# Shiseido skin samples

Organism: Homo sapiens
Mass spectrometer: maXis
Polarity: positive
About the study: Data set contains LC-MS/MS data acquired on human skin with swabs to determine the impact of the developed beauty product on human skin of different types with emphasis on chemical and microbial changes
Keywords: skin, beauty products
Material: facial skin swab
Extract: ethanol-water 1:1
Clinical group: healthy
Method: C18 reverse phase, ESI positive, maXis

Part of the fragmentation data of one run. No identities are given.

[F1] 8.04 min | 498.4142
498.4146  100, 496.3721  12, 483.3282  13, 425.7313  18, 326.3021  12, 284.8131  17, 259.1721  9, 253.2724  11, 252.2594  12, 233.1070  18,
229.0391  12, 221.0611  16, 184.1369  12, 172.1648  11

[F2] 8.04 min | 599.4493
599.4484  100, 597.5975  7, 597.4478  11, 596.4191  9, 533.3347  7, 516.7036  8, 508.7060  7, 411.3680  7, 276.9634  9, 269.2454  7,
254.2204  6, 233.9770  9, 200.1752  9, 183.1032  8

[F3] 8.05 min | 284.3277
279.9014  54, 267.1425  46, 267.0573  53, 261.8962  41, 260.8788  70, 259.0039  22, 251.9129  55, 243.8886  87, 215.9017  100, 172.8074  20,
155.1069  20

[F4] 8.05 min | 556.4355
554.4553  60, 554.4127  90, 554.0162  80, 469.6951  68, 438.9465  76, 334.2708  94, 320.2642  60, 310.2371  79, 308.2261  64, 231.2132  62,
192.1681  65, 187.1416  61, 183.1295  100, 133.0993  63

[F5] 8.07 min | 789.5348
789.5353  100, 787.7767  9, 787.6064  5, 787.5038  8, 786.6058  7, 786.5525  5, 784.6220  10, 743.4774  6, 619.3860  5, 470.3941  7,
368.8391  6, 311.2925  8, 178.1167  5, 147.0956  6

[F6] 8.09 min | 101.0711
101.0707  100, 90.0277  5

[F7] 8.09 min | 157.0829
157.0826  100, 138.9789  12, 115.9626  27, 102.0924  7, 97.0819  17

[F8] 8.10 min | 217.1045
217.1037  100, 140.8472  3

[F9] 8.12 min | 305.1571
305.1605  100, 282.8985  16, 263.8911  9, 261.9088  13, 242.8432  9, 218.9785  10, 137.0823  9, 123.1151  10, 112.1522  2

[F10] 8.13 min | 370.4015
370.4037  100, 366.9545  4, 366.2323  1, 353.9114  3, 352.2336  5, 297.2807  5, 270.9553  4, 256.2292  7, 235.1898  1, 170.0871  1

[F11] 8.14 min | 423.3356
400.2404  18, 395.2285  67, 384.7404  28, 378.2718  100, 352.8076  43, 308.2309  36, 302.8129  34, 264.1323  40, 191.1728  90, 165.1343  78,
98.9214  13

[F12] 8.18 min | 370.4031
370.4072  100, 368.3211  12, 367.6808  2, 355.1300  1, 329.2514  4, 328.7780  1, 313.1703  6, 311.9451  3, 285.0079  8, 217.2695  1,
217.1482  5, 184.8876  3, 135.1171  4, 85.0636  4

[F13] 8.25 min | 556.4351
556.4344  100, 554.4048  6, 554.3771  7, 553.4306  8, 444.8988  5, 422.3481  5, 364.2800  5, 336.2797  5, 335.2743  7, 334.2791  8,
308.2181  14, 252.2071  5, 137.0944  5, 105.0719  6

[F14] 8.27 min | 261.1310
261.1313  100, 194.1964  2, 156.8895  3, 90.9797  6

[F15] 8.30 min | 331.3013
331.3043  100, 329.1626  14, 256.1692  18, 162.9108  10, 131.0924  20, 113.0268  19, 107.0932  16

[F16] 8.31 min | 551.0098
548.6615  35, 539.9645  43, 535.7780  29, 524.9499  28, 516.2686  40, 416.8636  43, 382.7544  43, 339.9350  38, 324.9971  29, 283.2626  33,
246.9172  32, 199.1697  100, 189.0160  43, 117.9654  41

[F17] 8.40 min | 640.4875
640.4912  100, 638.4605  13, 622.4836  15, 592.7822  10, 447.2347  9, 364.2489  9, 336.2172  11, 322.1600  11, 308.2209  14, 201.1685  9,
200.1746  12, 184.1234  10, 159.1163  13, 140.0682  22

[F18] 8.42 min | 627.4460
627.4472  100, 625.4347  8, 608.0815  5, 543.7228  4, 538.7206  4, 463.2809  4, 332.2234  5, 325.3038  5, 315.8448  4, 295.2900  4,
225.0371  5, 199.1599  4, 184.8872  5, 115.0762  5

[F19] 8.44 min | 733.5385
733.5416  100, 731.5323  13, 730.6011  2, 683.6395  2, 596.3075  2, 525.8602  2, 503.3224  2, 463.1936  2, 417.3907  2, 281.1086  2,
196.1175  2, 177.1150  2, 175.1380  3, 111.0469  2

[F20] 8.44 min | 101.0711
101.0712  100, 100.1035  14

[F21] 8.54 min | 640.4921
640.4969  100, 638.5381  12, 569.4175  11, 503.2304  12, 482.3409  14, 402.3329  19, 343.0202  11, 324.2114  23, 311.2960  32, 284.8334  12,
238.1901  16, 232.8950  11, 171.1332  15, 97.1017  14

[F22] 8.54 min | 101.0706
101.0725  100, 100.1123  26

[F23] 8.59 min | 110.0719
110.0710  100, 100.0107  35

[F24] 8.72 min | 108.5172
108.0538  100

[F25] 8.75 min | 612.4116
612.4170  100, 610.4292  8, 609.9698  10, 609.9189  11, 548.9651  9, 439.7531  12, 420.3357  10, 407.1623  8, 389.9931  9, 321.0942  8,
293.8942  14, 229.0324  8, 175.1293  8, 141.1595  10

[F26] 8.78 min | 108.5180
108.0785  100

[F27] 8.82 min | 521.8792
505.4623  72, 495.8254  46, 437.2372  44, 402.7123  93, 390.9503  50, 384.7269  72, 373.7125  99, 334.1992  84, 281.8385  69, 208.9137  100,
191.9112  100, 182.8901  56, 133.0906  88, 113.1301  92

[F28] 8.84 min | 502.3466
500.3487  69, 500.2774  35, 499.2713  100, 483.6791  23, 437.2266  27, 302.8221  16, 285.8061  61, 284.8090  42, 268.8149  28, 225.2498  32,
203.1370  15, 178.1156  46, 133.0806  39, 82.0832  51

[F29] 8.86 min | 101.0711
101.0698  100, 100.5103  15, 100.0724  9

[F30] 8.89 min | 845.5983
845.5952  100, 842.6272  5, 842.5576  4, 842.2891  5, 639.3288  5, 563.3638  4, 347.2570  4, 322.7246  4, 312.2976  6, 311.2917  4,
263.1399  5, 177.1126  9, 175.1335  4, 122.0828  5
